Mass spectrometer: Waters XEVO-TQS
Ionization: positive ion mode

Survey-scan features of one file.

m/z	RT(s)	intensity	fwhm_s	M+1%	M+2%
761.003	228	1.1e7	5	-	-
262.544	229	1.4e7	60	-	-
344.870	229	1.1e7	16	-	-
326.561	232	1.1e7	8	-	-
799.663	232	1.1e7	10	-	-
326.498	232	1.1e7	19	-	-
760.811	234	1.2e7	9	-	-
362.922	234	1.1e7	11	-	-
268.754	234	1.0e7	12	-	-
348.775	235	1.1e7	37	-	-
262.480	236	1.2e7	34	-	-
262.608	237	1.5e7	84	-	-
460.608	237	1.3e7	7	-	-
516.682	237	1.2e7	35	-	-
402.291	237	1.2e7	34	-	-
144.555	238	1.4e7	78	-	-
239.754	238	1.3e7	21	-	-
263.184	239	1.6e7	81	-	-
402.227	239	1.3e7	61	-	-
686.371	239	1.1e7	7	-	-
145.259	239	1.0e7	5	-	-
269.074	240	1.2e7	15	-	-
570.259	241	1.3e7	20	-	-
609.561	241	1.2e7	20	-	-
363.114	241	9.9e6	8	-	-
760.875	242	1.0e7	12	-	-
542.542	244	1.1e7	7	-	-
402.483	244	1.1e7	13	-	-
362.858	245	1.3e7	24	-	-
760.555	245	1.2e7	7	-	-
799.599	245	1.1e7	9	-	-
609.689	247	1.3e7	76	-	-
263.248	247	1.3e7	11	-	-
128.549	247	1.1e7	5	-	-
800.047	249	1.1e7	26	-	-
487.877	250	1.3e7	14	-	-
348.839	250	1.2e7	23	-	-
251.021	250	1.1e7	13	-	-
460.608	250	1.1e7	21	-	-
145.259	251	1.2e7	9	-	-
268.626	251	1.2e7	47	-	-
683.362	251	1.1e7	12	-	-
761.067	251	1.0e7	10	-	-
402.035	252	1.1e7	26	-	-
326.433	252	9.7e6	7	-	-
128.613	254	1.6e7	57	-	-
305.692	254	1.3e7	21	-	-
760.875	254	1.0e7	9	-	-
140.393	257	1.2e7	22	-	-
542.606	257	1.0e7	10	-	-
162.033	258	1.3e7	10	-	-
570.579	258	1.1e7	12	-	-
686.307	258	1.0e7	15	-	-
570.131	259	1.2e7	12	-	-
760.811	259	1.1e7	20	-	-
760.555	260	1.2e7	13	-	-
359.210	260	1.1e7	8	-	-
799.919	261	1.3e7	38	-	-
542.158	261	1.2e7	48	-	-
760.683	261	1.1e7	51	-	-
799.855	263	1.3e7	17	-	-
358.249	263	1.2e7	15	-	-
239.754	263	1.2e7	17	-	-
402.099	263	1.1e7	15	-	-
760.619	263	1.1e7	21	-	-
542.030	263	1.0e7	13	-	-
250.701	264	1.2e7	9	-	-
349.223	264	1.1e7	12	-	-
128.677	265	1.5e7	62	-	-
402.291	265	1.3e7	36	-	-
402.419	265	1.2e7	11	-	-
487.877	265	1.2e7	8	-	-
144.619	266	1.6e7	147	-	-
401.971	268	1.2e7	7	-	-
252.877	268	1.1e7	21	-	-
128.741	269	1.6e7	83	-	-
609.625	270	1.2e7	42	-	-
348.967	270	1.2e7	23	-	-
128.549	270	1.1e7	16	-	-
799.599	271	1.3e7	25	-	-
542.542	272	1.2e7	16	-	-
162.097	273	1.2e7	21	-	-
799.663	274	1.2e7	28	-	-
359.210	274	1.1e7	8	-	-
799.855	274	1.1e7	10	-	-
760.555	275	1.1e7	12	-	-
161.777	276	1.1e7	9	-	-
356.393	277	1.6e7	145	-	-
181.367	280	1.5e7	130	-	-
460.543	281	1.2e7	13	-	-
162.161	282	1.3e7	22	-	-
516.618	282	1.2e7	26	-	-
387.760	282	1.2e7	16	-	-
334.756	282	1.1e7	14	-	-
326.433	284	1.3e7	11	-	-
402.099	284	1.1e7	13	-	-
129.189	285	1.5e7	69	-	-
445.949	285	1.1e7	9	-	-
402.483	287	1.2e7	5	-	-
686.243	289	1.2e7	69	-	-
